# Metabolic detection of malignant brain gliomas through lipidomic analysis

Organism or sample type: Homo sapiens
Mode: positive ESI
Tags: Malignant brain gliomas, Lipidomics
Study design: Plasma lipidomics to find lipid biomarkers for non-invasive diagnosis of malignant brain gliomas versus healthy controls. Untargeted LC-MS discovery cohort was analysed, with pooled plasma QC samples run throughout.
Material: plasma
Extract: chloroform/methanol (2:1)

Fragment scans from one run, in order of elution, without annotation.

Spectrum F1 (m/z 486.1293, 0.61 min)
mass                relative abundance
---------------------------------------
380.0544            1.00
111.0192            0.26
94.0292             0.21
236.0663            0.18
144.9953            0.16
124.0395            0.15
237.0498            0.14
381.0576            0.13
144.0114            0.11
186.0298            0.11

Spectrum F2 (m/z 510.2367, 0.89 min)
mass                relative abundance
---------------------------------------
465.1799            1.00
331.1302            0.54
433.1535            0.41
175.0152            0.25
387.1924            0.24
117.0102            0.21
510.2382            0.18
377.0911            0.17
83.0497             0.16
466.1833            0.14

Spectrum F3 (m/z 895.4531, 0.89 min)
mass                relative abundance
---------------------------------------
465.1798            1.00
119.0856            0.59
433.1535            0.32
331.1300            0.31
387.1926            0.22
415.2112            0.21
135.0804            0.17
377.0912            0.13
175.0154            0.11
895.4568            0.10

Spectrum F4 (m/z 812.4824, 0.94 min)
mass                relative abundance
---------------------------------------
318.3000            1.00
256.2629            0.26
319.3033            0.13
88.0763             0.06
102.0919            0.04
257.2651            0.03
70.0658             0.03
184.0721            0.03

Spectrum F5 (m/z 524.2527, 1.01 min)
mass                relative abundance
---------------------------------------
451.1642            1.00
59.0612             0.43
331.1302            0.34
395.1017            0.26
175.0153            0.17
387.1928            0.14
83.0497             0.14
377.0910            0.12
165.0310            0.12
452.1682            0.12

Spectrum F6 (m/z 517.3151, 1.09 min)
mass                relative abundance
---------------------------------------
184.0731            1.00
86.0969             0.14
517.3165            0.12
124.9999            0.07
59.0611             0.04
104.1073            0.04
74.0971             0.03
185.0765            0.03
60.0815             0.03
102.1281            0.02

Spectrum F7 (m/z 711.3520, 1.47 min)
mass                relative abundance
---------------------------------------
59.0612             1.00
711.3516            0.26
74.0971             0.13
60.0645             0.02

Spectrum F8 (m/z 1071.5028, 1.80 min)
mass                relative abundance
---------------------------------------
659.2868            1.00
435.2038            0.48
363.2495            0.29
660.2899            0.23
436.2072            0.09
331.2239            0.05
399.2266            0.04
637.3035            0.04
309.2428            0.03
921.7471            0.03

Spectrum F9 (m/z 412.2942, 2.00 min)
mass                relative abundance
---------------------------------------
376.3183            1.00
59.0612             0.70
412.2951            0.33
377.3215            0.17
74.0967             0.03

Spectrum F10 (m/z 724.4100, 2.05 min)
mass                relative abundance
---------------------------------------
88.1126             1.00
189.0312            0.06
59.0611             0.04
102.1282            0.03
89.1157             0.03

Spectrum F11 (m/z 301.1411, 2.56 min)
mass                relative abundance
---------------------------------------
301.1412            1.00
106.0656            0.06
102.0921            0.03
89.0604             0.02
59.0611             0.02
69.0441             0.02
203.9855            0.02
123.1166            0.02

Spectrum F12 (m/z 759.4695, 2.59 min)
mass                relative abundance
---------------------------------------
219.1741            1.00
220.0968            0.12
217.1585            0.12
524.2761            0.11
220.1775            0.10
163.1117            0.06
306.1093            0.06
203.1431            0.05
260.1638            0.05
468.2134            0.04

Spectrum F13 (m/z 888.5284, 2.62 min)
mass                relative abundance
---------------------------------------
184.0733            1.00
888.5223            0.16
86.0970             0.15
125.0001            0.09
185.0755            0.03

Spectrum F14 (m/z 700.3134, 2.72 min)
mass                relative abundance
---------------------------------------
659.2867            1.00
660.2925            0.19
59.0611             0.15
660.3951            0.02
609.3911            0.02

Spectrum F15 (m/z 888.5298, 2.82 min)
mass                relative abundance
---------------------------------------
184.0734            1.00
86.0970             0.19
888.5213            0.16
125.0001            0.09
185.0765            0.02

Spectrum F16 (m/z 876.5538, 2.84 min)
mass                relative abundance
---------------------------------------
184.0732            1.00
86.0969             0.20
876.5412            0.13
124.9999            0.07
185.0767            0.05
104.1074            0.03

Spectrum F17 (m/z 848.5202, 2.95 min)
mass                relative abundance
---------------------------------------
184.0733            1.00
86.0970             0.20
124.9998            0.11
185.0772            0.05
91.9294             0.03
60.0816             0.03

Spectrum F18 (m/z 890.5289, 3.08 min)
mass                relative abundance
---------------------------------------
184.0733            1.00
86.0970             0.28
890.5276            0.26
671.4861            0.23
124.9999            0.10
104.1074            0.04
185.0774            0.03
595.6925            0.03

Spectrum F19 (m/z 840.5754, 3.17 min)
mass                relative abundance
---------------------------------------
184.0733            1.00
86.0970             0.20
840.5730            0.16
125.0003            0.07
104.1076            0.03
59.0611             0.02
185.0776            0.02

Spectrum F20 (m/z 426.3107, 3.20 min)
mass                relative abundance
---------------------------------------
390.3338            1.00
426.3103            0.34
391.3371            0.20
376.3180            0.06
59.0611             0.04
88.1124             0.03

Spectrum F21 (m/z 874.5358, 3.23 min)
mass                relative abundance
---------------------------------------
184.0733            1.00
86.0970             0.19
874.5335            0.13
124.9999            0.10
185.0763            0.05
104.1075            0.03

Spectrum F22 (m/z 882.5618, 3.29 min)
mass                relative abundance
---------------------------------------
184.0732            1.00
86.0970             0.16
882.5605            0.15
124.9997            0.09

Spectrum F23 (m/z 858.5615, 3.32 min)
mass                relative abundance
---------------------------------------
184.0733            1.00
86.0969             0.16
858.5620            0.12
124.9999            0.09
60.0815             0.04
104.1075            0.03
185.0768            0.02

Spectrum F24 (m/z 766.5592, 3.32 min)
mass                relative abundance
---------------------------------------
184.0733            1.00
86.0970             0.16
766.5591            0.16
124.9998            0.10
60.0816             0.03
185.0764            0.03

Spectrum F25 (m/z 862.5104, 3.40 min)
mass                relative abundance
---------------------------------------
184.0732            1.00
86.0970             0.20
862.5163            0.14
124.9999            0.10
185.0769            0.04
643.4897            0.03
60.0816             0.03
679.4844            0.02
104.1074            0.02

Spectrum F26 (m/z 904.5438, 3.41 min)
mass                relative abundance
---------------------------------------
184.0733            1.00
86.0969             0.25
904.5422            0.18
685.4998            0.16
124.9999            0.10
185.0767            0.07
845.4675            0.06
686.5056            0.05
846.5934            0.05
721.4743            0.03

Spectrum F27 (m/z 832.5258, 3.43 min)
mass                relative abundance
---------------------------------------
184.0733            1.00
86.0970             0.18
125.0000            0.09
185.0767            0.04
219.1740            0.04
60.0816             0.03

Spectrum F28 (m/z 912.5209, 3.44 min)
mass                relative abundance
---------------------------------------
184.0733            1.00
86.0970             0.20
912.5162            0.15
125.0000            0.10
185.0770            0.05
657.5056            0.03
104.1074            0.02

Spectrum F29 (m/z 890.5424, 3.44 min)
mass                relative abundance
---------------------------------------
184.0733            1.00
86.0970             0.21
890.5380            0.12
125.0000            0.10
185.0771            0.06
104.1076            0.02
71.0736             0.02

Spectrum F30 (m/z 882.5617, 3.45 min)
mass                relative abundance
---------------------------------------
184.0732            1.00
86.0970             0.23
882.5626            0.17
124.9999            0.11
631.4901            0.05
814.5549            0.04
185.0771            0.03
104.1076            0.02
71.0735             0.02
